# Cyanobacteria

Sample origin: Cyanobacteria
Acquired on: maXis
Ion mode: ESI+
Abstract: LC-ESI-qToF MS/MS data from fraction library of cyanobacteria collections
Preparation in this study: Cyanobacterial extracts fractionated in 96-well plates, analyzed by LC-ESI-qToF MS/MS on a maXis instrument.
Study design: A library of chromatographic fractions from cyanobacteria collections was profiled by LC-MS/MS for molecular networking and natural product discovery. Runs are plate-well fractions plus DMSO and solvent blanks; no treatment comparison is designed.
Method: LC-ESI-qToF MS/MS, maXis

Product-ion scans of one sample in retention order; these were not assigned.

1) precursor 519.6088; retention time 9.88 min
207.098 503
234.895 374
258.261 419
263.133 442
270.314 358
378.362 366
480.347 656
488.337 770
517.301 450
517.390 999

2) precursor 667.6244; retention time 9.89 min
465.228 533
503.241 715
504.248 377
521.291 307
549.287 585
550.290 389
565.278 316
566.289 999
568.309 300
593.273 495

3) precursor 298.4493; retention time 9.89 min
140.988 709
173.997 727
184.888 835
207.068 999
231.105 763
251.149 854
252.880 709
253.098 872
258.908 745
259.052 817

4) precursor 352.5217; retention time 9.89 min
107.086 999
192.922 674
197.205 590
198.111 565
233.099 614
286.933 722
303.190 577
313.288 506
331.303 939
350.189 746

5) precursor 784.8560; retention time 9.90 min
339.168 999
340.172 264
341.171 105
348.250 261
459.224 839
460.227 331
477.236 183
597.365 345
598.369 139
599.378 101

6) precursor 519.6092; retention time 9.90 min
122.096 312
166.089 306
207.100 999
243.941 392
257.242 312
263.125 785
313.274 564
365.116 288
488.833 331
517.220 429

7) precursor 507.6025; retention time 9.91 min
149.098 280
216.088 291
313.278 291
320.684 268
427.352 291
433.237 280
441.333 999
471.116 280
505.337 337
505.793 320

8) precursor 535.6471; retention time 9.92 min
226.949 495
257.067 495
287.047 485
295.294 444
313.269 555
347.270 525
530.377 525
532.351 999
533.310 525
533.434 464

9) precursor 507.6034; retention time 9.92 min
180.106 298
195.101 273
314.800 288
373.211 298
397.900 248
431.383 278
441.336 999
442.341 403
472.762 258
505.389 308

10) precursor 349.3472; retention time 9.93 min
191.033 637
209.010 999
219.167 689
347.143 654
347.181 775
347.257 982

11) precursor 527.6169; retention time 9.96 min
109.065 128
273.192 139
299.159 123
319.221 134
459.412 131
495.844 142
497.822 159
524.604 301
525.284 999
525.357 173

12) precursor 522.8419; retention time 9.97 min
185.915 221
210.113 181
243.166 195
283.274 181
293.215 266
480.329 181
519.365 417
520.371 999
520.582 538
521.322 339

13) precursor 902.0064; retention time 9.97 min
226.951 150
560.247 191
561.246 357
562.258 158
563.266 199
573.242 113
622.277 240
623.283 999
624.294 472
625.287 185

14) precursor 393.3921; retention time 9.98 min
121.060 935
267.194 999
274.258 935
313.168 893
330.166 850
331.140 829
339.255 999
350.287 893
381.316 872
391.316 893

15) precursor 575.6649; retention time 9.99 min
175.056 853
226.940 746
270.977 640
281.168 706
289.090 720
292.204 853
302.175 906
363.251 999
475.301 666
540.362 666

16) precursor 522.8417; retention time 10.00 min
121.062 605
215.106 555
228.017 617
260.980 605
270.313 777
411.884 814
441.659 999
453.326 913
519.387 629
520.574 851

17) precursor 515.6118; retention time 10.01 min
128.142 263
133.088 301
231.098 301
242.921 253
279.194 999
279.243 269
470.080 242
473.130 247
493.544 258
513.364 365

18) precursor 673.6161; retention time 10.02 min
583.262 310
599.265 999
600.266 500
601.271 375
609.243 213
627.258 708
628.256 314
629.300 291
671.286 388
671.404 336

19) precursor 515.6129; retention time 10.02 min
95.088 709
128.956 720
165.088 639
277.215 999
279.193 534
280.201 558
337.093 872
473.108 709
485.795 558
512.792 674

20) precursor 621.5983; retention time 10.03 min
519.237 231
547.270 669
548.273 372
549.286 372
550.292 250
559.276 219
561.287 227
592.267 242
619.288 999
619.393 206

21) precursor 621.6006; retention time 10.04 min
447.218 69
459.216 82
461.233 158
533.253 119
547.277 97
561.287 999
562.289 406
563.291 68
593.275 148
619.291 118

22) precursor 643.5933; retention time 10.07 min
527.203 245
539.242 999
540.244 540
543.233 304
575.376 205
583.267 208
611.258 211
640.415 348
641.345 317
641.431 267

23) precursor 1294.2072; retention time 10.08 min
621.310 243
622.314 86
643.290 999
644.291 715
645.292 125
665.271 92
673.297 441
674.305 293
677.453 136
1263.587 78

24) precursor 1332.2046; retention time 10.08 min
621.314 87
643.289 999
643.382 56
644.292 407
645.300 153
665.269 259
666.273 216
683.283 68
711.274 237
712.288 110

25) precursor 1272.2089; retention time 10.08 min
621.308 999
622.312 526
623.315 145
643.286 423
644.289 315
645.296 140
646.296 135
651.322 140
652.322 94
659.266 131

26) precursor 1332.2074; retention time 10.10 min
622.311 36
643.289 999
644.291 378
645.294 82
646.293 42
665.269 230
666.271 118
667.275 36
683.282 35
711.275 145

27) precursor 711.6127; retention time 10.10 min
226.960 44
341.222 40
643.290 999
644.289 493
645.296 86
665.269 182
666.271 144
683.283 51
708.492 52
709.468 59

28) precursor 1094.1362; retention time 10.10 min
561.283 26
621.309 999
622.308 469
623.314 110
643.288 140
644.290 48
645.299 36

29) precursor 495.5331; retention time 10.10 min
137.146 288
173.086 402
173.194 355
180.042 315
226.259 288
226.952 999
256.266 328
288.961 442
493.140 375
493.341 523

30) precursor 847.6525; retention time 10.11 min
226.942 144
231.087 119
362.928 123
619.220 126
643.288 999
644.293 285
645.297 128
665.270 203
666.281 203
711.276 159

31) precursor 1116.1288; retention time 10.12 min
226.949 439
374.197 70
507.260 92
543.240 122
621.305 222
622.310 118
643.289 999
644.294 653
645.316 221
646.320 175

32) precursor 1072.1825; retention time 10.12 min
320.965 56
401.929 47
451.239 62
628.280 48
643.290 999
644.294 683
644.815 58
645.294 129
645.381 55
1009.096 48

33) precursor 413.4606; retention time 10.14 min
109.100 773
127.109 999
196.066 741
301.140 988
337.137 537
352.281 923
368.427 591
410.480 655
411.341 773
411.468 559

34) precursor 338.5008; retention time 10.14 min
95.086 257
111.111 386
123.121 262
185.172 257
212.205 355
268.263 400
296.312 240
303.302 999
321.315 768
322.319 573

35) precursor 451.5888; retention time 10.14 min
226.089 442
228.223 377
354.207 434
378.361 540
385.895 418
413.266 999
414.272 409
427.195 385
449.189 696
449.357 582

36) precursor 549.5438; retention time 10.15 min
185.091 628
233.205 485
295.229 476
316.192 552
334.177 533
436.273 609
447.217 790
492.249 657
521.291 999
547.267 819

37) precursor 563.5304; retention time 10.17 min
158.962 494
226.950 967
362.928 798
430.913 473
489.217 427
492.213 275
503.242 642
504.249 999
561.332 378
561.400 861

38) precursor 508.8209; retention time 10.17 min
116.049 698
200.103 554
244.119 578
313.269 554
426.187 614
442.345 590
471.101 999
472.757 578
478.284 626
506.214 795

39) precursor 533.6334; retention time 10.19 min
221.113 690
226.949 442
280.189 355
313.277 429
364.172 375
404.283 369
430.913 369
464.273 409
495.340 396
531.351 999

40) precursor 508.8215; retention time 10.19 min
184.982 541
251.162 579
279.185 533
306.897 458
313.274 579
420.357 526
441.295 473
492.438 488
493.387 999
494.377 638

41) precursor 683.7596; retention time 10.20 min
161.095 228
200.241 228
200.960 263
207.141 224
533.383 289
578.296 228
594.317 357
608.334 245
681.362 999
681.477 289

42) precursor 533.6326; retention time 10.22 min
111.077 281
148.052 275
210.125 303
221.115 545
226.949 491
240.245 313
255.158 286
277.134 275
531.399 999
531.792 329

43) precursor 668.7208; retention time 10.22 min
226.956 550
474.236 999
475.228 562
476.232 604
533.382 532
541.214 616
641.291 389
642.283 742
665.437 502
665.482 562

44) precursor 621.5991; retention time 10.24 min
226.950 125
447.210 126
460.225 145
461.231 281
533.254 191
561.281 999
562.285 417
563.283 180
593.279 173
619.448 328

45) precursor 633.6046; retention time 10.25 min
226.953 871
270.976 385
362.924 730
430.909 708
477.230 500
478.235 477
561.286 898
578.288 999
619.281 389
631.456 703

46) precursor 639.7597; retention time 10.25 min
435.226 87
449.196 80
450.240 71
464.225 71
471.111 71
478.231 113
521.279 93
578.289 179
579.291 80
637.303 999

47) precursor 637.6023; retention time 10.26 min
226.950 340
362.925 173
430.913 198
477.227 140
478.237 157
562.292 159
564.270 173
578.287 999
579.290 367
634.304 171

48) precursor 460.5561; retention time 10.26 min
137.135 845
150.066 903
163.153 730
186.086 884
207.104 730
213.129 999
259.919 711
307.255 768
391.197 749
458.235 941

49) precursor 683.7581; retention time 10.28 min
226.956 118
349.244 161
520.127 145
595.318 152
643.288 999
644.293 343
645.287 218
681.331 238
681.466 134
682.221 166

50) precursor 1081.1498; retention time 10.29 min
643.289 999
644.292 479
645.295 123
646.301 25

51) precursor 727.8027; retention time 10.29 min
208.102 348
217.109 368
443.278 355
593.278 387
643.284 999
644.293 484
645.300 535
659.450 960
661.460 432
725.414 355

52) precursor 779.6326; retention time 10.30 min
164.072 55
281.114 53
338.156 54
339.112 59
362.933 54
643.290 999
644.292 385
645.292 105
665.280 95
777.575 68

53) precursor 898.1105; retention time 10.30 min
460.339 999
461.342 336
462.349 125
560.236 166
561.248 147
605.267 129
622.276 316
623.289 500
624.285 228
643.282 205

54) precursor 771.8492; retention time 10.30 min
158.963 533
165.131 483
226.950 999
363.255 449
430.910 508
498.904 474
519.322 457
562.285 559
643.288 483
665.306 423

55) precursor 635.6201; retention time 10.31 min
158.962 410
226.948 999
362.928 341
430.907 398
519.232 326
561.283 748
562.283 320
563.296 287
575.300 598
576.308 365

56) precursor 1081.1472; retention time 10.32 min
225.157 82
226.945 101
462.243 79
634.729 92
643.286 999
644.289 454
645.289 92
657.323 77
756.165 77
948.903 77

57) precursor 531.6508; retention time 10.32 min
119.937 722
141.167 555
165.090 633
226.954 577
279.209 788
497.325 622
528.855 566
529.313 933
529.411 999
529.818 588

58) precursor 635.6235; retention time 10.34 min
460.226 76
461.232 136
533.255 88
534.258 60
561.286 999
562.289 400
563.299 343
564.303 122
589.281 60
607.292 87

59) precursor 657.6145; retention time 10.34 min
469.199 450
470.201 344
484.228 473
507.356 299
539.238 973
540.243 439
585.282 999
586.285 280
586.372 254
611.267 257

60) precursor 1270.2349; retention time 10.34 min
634.312 33
635.323 999
636.326 434
637.328 108
638.328 23
